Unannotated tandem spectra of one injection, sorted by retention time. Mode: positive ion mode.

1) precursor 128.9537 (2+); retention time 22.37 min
>40% | 128.954
10-40% | 62.983
<10% | 66.908; 69.691; 72.707; 75.797; 75.861; 79.016; 79.021; 79.046; 79.102; 79.123; 82.624; 82.679; 86.365; 86.504; 104.607; 110.039

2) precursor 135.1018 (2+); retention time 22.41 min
>40% | 73.066
10-40% | 58.930; 70.021; 70.027; 70.688; 72.969; 76.042; 79.385; 79.452; 79.457; 79.477; 83.024; 86.781; 86.842; 107.869; 110.544; 116.442; 154.816

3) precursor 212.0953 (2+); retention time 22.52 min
>40% | 212.095
<10% | 58.066; 59.050; 72.081; 72.885; 88.077; 90.092; 123.011; 168.069

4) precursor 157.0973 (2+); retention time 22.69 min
>40% | 157.097
10-40% | 94.066
<10% | 56.966; 58.066; 72.803; 75.849; 79.023; 79.107; 82.627; 82.739; 86.360; 95.049; 104.648; 112.076; 122.060; 140.071; 140.143; 154.617

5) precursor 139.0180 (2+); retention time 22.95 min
>40% | 56.966
10-40% | 69.745; 69.762; 72.682; 72.701; 72.707; 75.803; 75.808; 75.829; 77.946; 79.111; 79.135; 79.140; 79.156; 82.692; 82.698; 82.715; 86.495

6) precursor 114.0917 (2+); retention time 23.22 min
>40% | 114.092
<10% | 66.222; 69.071; 70.700; 72.867; 72.939; 75.970; 79.055; 82.727; 83.208; 83.243; 86.828; 87.036; 96.081; 96.233; 97.065; 107.888; 132.671

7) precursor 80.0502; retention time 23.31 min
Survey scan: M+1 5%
>40% | 80.050
<10% | 53.039

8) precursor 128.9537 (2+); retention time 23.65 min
>40% | 128.954
10-40% | 62.983
<10% | 64.415; 67.235; 69.964; 72.833; 72.906; 72.953; 76.042; 76.092; 76.199; 77.943; 79.380; 79.385; 79.434; 79.583; 96.225; 113.135

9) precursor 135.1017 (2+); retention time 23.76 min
>40% | 73.065
10-40% | 58.932; 69.964; 70.026; 72.907; 72.936; 76.071; 76.086; 79.384; 79.418; 79.447; 79.459; 82.949; 83.001; 86.798; 95.219; 100.012; 154.818

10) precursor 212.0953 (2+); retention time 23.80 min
>40% | 212.095
<10% | 58.066; 59.050; 70.066; 72.082; 79.463; 88.076; 90.092; 123.011; 168.069

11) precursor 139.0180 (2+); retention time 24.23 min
>40% | 56.966
10-40% | 54.126; 69.985; 72.935; 72.951; 76.069; 76.092; 79.409; 79.415; 79.434; 79.454; 79.497; 86.843; 86.887; 90.880; 105.220; 107.873; 132.759

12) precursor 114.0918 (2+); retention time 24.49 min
>40% | 114.092
<10% | 54.127; 64.594; 67.223; 68.050; 69.071; 70.696; 72.917; 72.941; 72.964; 73.048; 76.213; 79.055; 79.373; 96.081; 107.877; 121.785; 123.521

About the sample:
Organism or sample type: Homo sapiens
Mass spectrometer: Thermo Q Exactive HF hybrid Orbitrap
Preparation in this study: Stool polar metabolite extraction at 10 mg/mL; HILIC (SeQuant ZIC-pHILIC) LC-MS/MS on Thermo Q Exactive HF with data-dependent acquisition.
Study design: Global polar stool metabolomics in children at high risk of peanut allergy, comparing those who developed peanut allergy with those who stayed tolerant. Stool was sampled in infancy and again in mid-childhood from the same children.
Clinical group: peanut allergic
Material: feces
Sample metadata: chromatography: HILIC; SeQuant ZIC-pHILIC (150 x 2.1 mm,5um); allergic infant: Allergic 8 yrs
Study: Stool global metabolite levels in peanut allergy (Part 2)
